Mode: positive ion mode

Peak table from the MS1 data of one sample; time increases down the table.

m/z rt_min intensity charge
111.091 8.04 5.4e3 -
750.536 8.04 3.8e3 -
733.433 8.04 3.7e3 1
217.104 8.04 8.7e3 -
560.404 8.04 8.6e3 1
445.335 8.06 4.9e3 -
742.547 8.06 3.8e3 -
824.542 8.07 4.3e3 -
854.567 8.07 9.8e3 -
564.438 8.07 7.7e3 1
586.420 8.08 4.5e3 1
111.020 8.08 4.2e3 -
395.219 8.09 1.9e4 1
383.211 8.09 8.6e3 -
872.538 8.09 7.0e3 -
393.221 8.09 4.5e3 -
248.052 8.09 3.8e3 -
770.590 8.09 6.1e3 -
218.148 8.09 4.3e3 -
337.103 8.11 4.5e3 -
702.559 8.11 2.1e4 -
236.073 8.11 6.5e3 -
546.392 8.12 2.5e4 1
248.055 8.12 4.1e3 -
568.371 8.13 1.2e4 1
218.151 8.13 4.2e3 -
362.238 8.13 4.0e3 -
681.575 8.13 1.3e4 1
339.288 8.13 9.3e3 -
889.525 8.13 8.3e3 1
855.565 8.13 7.5e3 -
560.406 8.13 4.9e3 -
625.391 8.14 2.3e4 1
850.552 8.14 2.2e4 1
856.577 8.14 2.2e4 1
380.208 8.14 1.8e4 1
792.574 8.14 1.8e4 -
802.524 8.14 1.4e4 1
339.182 8.14 1.3e4 -
848.539 8.14 1.1e4 1
812.597 8.14 9.2e3 -
816.578 8.14 8.1e3 -
898.551 8.14 7.7e3 1
876.562 8.14 7.5e3 -
793.567 8.14 6.9e3 -
836.660 8.14 6.8e3 -
771.501 8.14 6.8e3 -
700.489 8.14 6.2e3 -
725.828 8.14 5.7e3 -
283.261 8.14 5.3e3 -
742.557 8.14 5.2e3 -
780.833 8.14 5.1e3 -
341.177 8.14 4.6e3 -
670.419 8.14 4.6e3 -
783.073 8.14 4.0e3 -
265.253 8.14 3.0e4 1
754.536 8.14 2.4e4 1
495.246 8.14 2.2e4 1
854.561 8.14 2.1e4 1
794.587 8.14 2.0e4 1
804.837 8.14 1.8e4 -
872.535 8.14 1.7e4 1
820.521 8.14 1.3e4 1
740.529 8.14 1.1e4 -
741.533 8.14 1.0e4 -
816.590 8.14 9.7e3 1
651.562 8.14 9.5e3 1
745.479 8.14 8.8e3 -
876.571 8.14 8.8e3 1
808.867 8.14 8.2e3 -
846.532 8.14 7.9e3 1
764.550 8.14 6.8e3 -
247.241 8.14 6.1e3 -
822.533 8.14 5.5e3 -
327.224 8.14 5.4e3 -
824.540 8.14 5.2e3 -
749.523 8.14 4.7e3 -
469.234 8.14 4.3e3 -
149.022 8.15 7.4e3 -
770.503 8.15 7.3e3 -
401.204 8.15 4.8e3 1
494.317 8.15 1.1e4 -
798.524 8.15 1.1e4 -
713.443 8.15 6.2e3 -
401.210 8.15 5.0e3 -
349.182 8.15 4.7e3 -
414.271 8.15 4.3e3 -
719.631 8.17 5.5e3 1
433.270 8.18 1.3e4 1
512.504 8.18 5.7e3 1
445.329 8.19 4.6e3 -
590.451 8.19 3.7e3 1
770.594 8.20 5.1e3 -
790.559 8.20 4.0e3 -
194.153 8.21 1.9e4 1
444.330 8.21 1.7e4 -
812.604 8.21 4.3e3 -
709.494 8.21 3.9e3 -
310.310 8.21 3.0e4 -
494.564 8.21 1.3e4 1
